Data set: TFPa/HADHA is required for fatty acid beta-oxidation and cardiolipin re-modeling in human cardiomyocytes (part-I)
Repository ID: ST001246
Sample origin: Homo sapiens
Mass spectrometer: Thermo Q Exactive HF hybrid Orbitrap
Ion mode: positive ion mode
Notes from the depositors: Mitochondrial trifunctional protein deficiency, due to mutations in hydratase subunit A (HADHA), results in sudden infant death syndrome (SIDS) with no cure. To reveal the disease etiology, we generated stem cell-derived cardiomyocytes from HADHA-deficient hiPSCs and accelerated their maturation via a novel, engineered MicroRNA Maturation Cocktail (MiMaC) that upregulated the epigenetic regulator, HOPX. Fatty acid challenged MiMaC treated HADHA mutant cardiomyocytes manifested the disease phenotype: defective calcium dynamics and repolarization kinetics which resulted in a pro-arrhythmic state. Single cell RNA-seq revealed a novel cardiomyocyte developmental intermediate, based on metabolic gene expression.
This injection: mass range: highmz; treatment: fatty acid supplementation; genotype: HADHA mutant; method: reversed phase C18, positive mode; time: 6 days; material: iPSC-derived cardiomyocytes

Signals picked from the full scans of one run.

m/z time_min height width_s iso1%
1459.1294 6.44 5.9e4 5 -
1524.0607 6.44 4.7e4 2 98
1503.0860 6.44 4.0e4 2 -
1408.1144 6.46 6.7e4 3 82
1474.0584 6.46 5.8e4 3 87
1431.0992 6.46 5.6e4 3 47
1542.0843 6.46 5.4e4 4 90
1524.1546 6.46 5.2e4 1 -
1503.1755 6.46 4.9e4 1 -
1498.1212 6.46 4.1e4 4 91
1520.0992 6.46 4.0e4 4 96
1551.0809 6.46 3.4e4 3 -
1547.1233 6.46 5.7e4 3 -
1452.0775 6.46 4.6e4 3 92
1524.1324 6.47 5.2e4 1 -
1430.0961 6.48 6.1e4 3 -
1501.0773 6.48 1.5e5 3 51
1568.1011 6.48 6.7e4 4 92
1513.1722 6.48 3.7e4 1 -
1525.1514 6.48 5.3e4 3 -
1558.0306 6.48 3.6e4 2 95
1502.0833 6.49 6.7e4 1 -
1500.0730 6.49 1.6e5 2 -
1478.0909 6.49 1.5e5 3 95
1584.0438 6.49 4.8e4 2 112
1347.8518 6.49 3.5e5 3 75
1434.1291 6.49 2.4e5 3 90
1526.0867 6.49 2.1e5 3 94
1456.1118 6.49 1.9e5 3 96
1373.8679 6.49 1.6e5 3 74
1506.1178 6.49 1.4e5 3 -
1534.1594 6.49 8.9e4 2 -
1211.7483 6.49 4.5e4 6 -
1558.1571 6.50 6.3e4 1 -
1350.8620 6.50 4.1e4 2 -
1544.6610 6.50 3.7e4 1 -
1645.1844 6.50 3.6e4 1 -
1533.1524 6.50 7.6e4 2 -
1595.1213 6.50 6.1e4 2 -
1210.8604 6.50 3.6e4 1 -
1521.6681 6.50 3.5e4 1 180
1648.1825 6.50 3.3e4 1 -
1504.1034 6.51 2.5e5 3 99
1512.1729 6.51 1.1e5 6 76
1507.1257 6.51 8.8e4 3 -
1534.6723 6.51 8.2e4 2 190
1547.6806 6.51 6.2e4 1 -
1548.1724 6.51 5.6e4 2 -
1556.6692 6.51 5.6e4 1 127
1533.6655 6.51 5.1e4 1 -
1945.9608 6.51 4.6e4 1 -
1523.1708 6.51 4.6e4 1 166
1270.9012 6.51 4.5e4 1 111
1910.4483 6.51 4.1e4 2 -
1950.0000 6.51 3.8e4 3 126
1587.7331 6.51 2.5e5 4 -
1663.3507 6.51 2.1e5 4 116
1576.2263 6.51 1.9e5 2 237
1211.4421 6.51 1.8e5 3 130
1807.3971 6.51 1.6e5 5 126
1379.8765 6.51 1.6e5 5 71
1563.7218 6.51 1.3e5 5 -
1524.6852 6.51 9.4e4 2 -
1240.4196 6.51 9.0e4 3 135
1574.2325 6.51 8.6e4 2 145
1325.8678 6.51 8.3e4 4 -
1509.1461 6.51 8.2e4 5 -
1545.6732 6.51 7.4e4 3 112
1525.1749 6.51 7.2e4 1 -
1584.2035 6.51 7.1e4 2 108
1502.1619 6.51 6.4e4 3 117
1568.6793 6.51 5.8e4 2 -
1480.2027 6.51 5.2e4 2 -
1928.9938 6.51 4.8e4 2 -
1979.0026 6.51 4.7e4 2 -
1254.4344 6.51 4.6e4 2 -
1933.4490 6.51 4.3e4 2 156
1565.7366 6.52 3.8e5 4 75
1572.1232 6.52 1.7e5 4 84
1622.7337 6.52 1.4e5 4 99
1942.0098 6.52 1.2e5 3 64
1941.5166 6.52 1.1e5 2 78
1569.6875 6.52 1.1e5 3 60
1931.0203 6.52 1.0e5 3 -
1930.5231 6.52 9.9e4 4 -
1987.0147 6.52 9.5e4 3 127
1557.6811 6.52 8.4e4 3 165
1592.6903 6.52 7.5e4 3 -
1208.4318 6.52 7.1e4 4 -
1580.6690 6.52 6.8e4 2 170
1922.4676 6.52 6.4e4 2 -
1538.1848 6.52 6.4e4 2 -
1204.4018 6.52 5.6e4 2 -
1237.9136 6.52 5.4e4 6 85
1955.0089 6.52 5.3e4 3 -
1560.7039 6.52 5.1e4 2 72
1651.2138 6.52 4.9e4 1 -
1938.9957 6.52 4.7e4 2 -
1216.9159 6.52 4.6e4 4 -
1923.9668 6.52 4.0e4 2 -
1610.7374 6.53 3.1e5 4 81
1965.5330 6.53 1.4e5 4 -
1573.7239 6.53 1.2e5 5 104
1952.0175 6.53 7.3e4 4 130
1200.4473 6.53 5.1e4 2 159
1944.4897 6.53 4.8e4 4 -
1243.4423 6.53 4.6e4 2 -
1603.6876 6.53 4.5e4 3 -
1551.1505 6.53 3.9e5 4 45
1972.5807 6.53 2.9e5 4 54
1972.0807 6.53 2.5e5 4 99
1486.1563 6.53 2.2e5 4 75
1984.5898 6.53 2.1e5 4 -
1209.4381 6.53 1.0e5 4 -
1604.2481 6.53 9.8e4 2 -
1564.7251 6.53 9.7e4 5 -
1556.1657 6.53 9.4e4 2 -
1597.8079 6.53 9.4e4 4 -
1666.3481 6.53 8.0e4 2 -
1326.8693 6.53 6.8e4 4 -
1963.0123 6.53 6.3e4 3 169
1552.7319 6.54 1.2e5 5 89
1954.5369 6.54 8.6e4 4 -
1277.4618 6.54 7.1e4 5 -
1962.5702 6.54 7.0e4 2 -
1285.4969 6.54 5.2e4 5 -
1490.1575 6.54 3.9e4 3 -
1964.5259 6.55 1.4e5 4 -
1679.3223 6.55 1.4e5 4 -
1975.0296 6.55 9.5e4 4 148
1627.6162 6.55 8.4e4 3 -
1979.5571 6.55 7.5e4 4 123
1437.1451 6.55 7.2e4 3 -
1498.1593 6.55 7.0e4 4 -
1231.9485 6.55 5.5e4 3 206
1267.9658 6.55 4.9e4 4 196
1581.2805 6.56 4.3e5 3 94
1593.7847 6.56 4.0e5 3 292
1604.7863 6.56 3.6e5 4 146
1615.7900 6.56 3.5e5 3 114
1245.9617 6.56 3.3e5 6 54
1586.7395 6.56 3.1e5 3 250
1633.7568 6.56 2.8e5 3 74
1561.1997 6.56 2.6e5 6 98
1651.8012 6.56 2.6e5 5 -
1616.8006 6.56 2.5e5 3 157
1588.7441 6.56 2.5e5 5 63
1573.2579 6.56 2.4e5 4 -
1270.9836 6.56 2.4e5 4 123
1234.4630 6.56 2.3e5 4 138
1597.7207 6.56 2.1e5 3 175
1554.1826 6.56 2.1e5 3 95
1614.7897 6.56 1.9e5 3 -
1985.0865 6.56 1.9e5 3 -
1992.5613 6.56 1.9e5 3 147
1598.7297 6.56 1.8e5 4 169
1357.8929 6.56 1.8e5 3 62
1987.5969 6.56 1.7e5 3 129
1621.7464 6.56 1.7e5 4 -
1601.7491 6.56 1.6e5 5 111
1998.5920 6.56 1.5e5 4 -
1618.1734 6.56 1.5e5 3 135
1985.5925 6.56 1.5e5 3 -
1969.5666 6.56 1.4e5 3 155
1645.7435 6.56 1.4e5 4 71
1493.2318 6.56 1.4e5 3 72
1226.4910 6.56 1.4e5 4 -
1781.3774 6.56 1.3e5 6 98
1208.9344 6.56 1.3e5 4 -
1239.4967 6.56 1.3e5 3 91
1991.0538 6.56 1.3e5 5 -
1974.5536 6.56 1.3e5 4 -
1510.1538 6.56 1.2e5 6 80
1980.5623 6.56 1.2e5 3 122
1537.1815 6.56 1.2e5 5 63
1632.8050 6.56 1.2e5 3 -
1968.0510 6.56 1.1e5 3 99
1553.2258 6.56 1.1e5 4 104
1263.4878 6.56 1.1e5 3 -
1999.5544 6.56 1.1e5 3 -
1951.5157 6.56 1.0e5 3 -
1488.1607 6.56 1.0e5 5 -
1226.9928 6.56 9.2e4 4 -
1656.7536 6.56 9.1e4 5 73
1284.9974 6.56 8.9e4 5 -
1939.5053 6.56 8.7e4 4 61
1276.9939 6.56 8.4e4 3 -
1977.1330 6.56 8.3e4 3 -
1957.5195 6.56 8.3e4 4 -
1958.5642 6.56 7.7e4 3 212
1585.7235 6.56 6.9e4 5 -
1609.7193 6.56 6.6e4 3 -
1684.2812 6.56 6.5e4 5 -
1569.7734 6.56 6.3e4 3 -
1948.0685 6.56 6.3e4 4 -
1254.9632 6.56 6.1e4 4 115
1691.3157 6.56 5.8e4 4 -
1917.4989 6.56 5.8e4 3 -
1671.3023 6.56 5.6e4 4 -
1677.3163 6.56 5.5e4 4 224
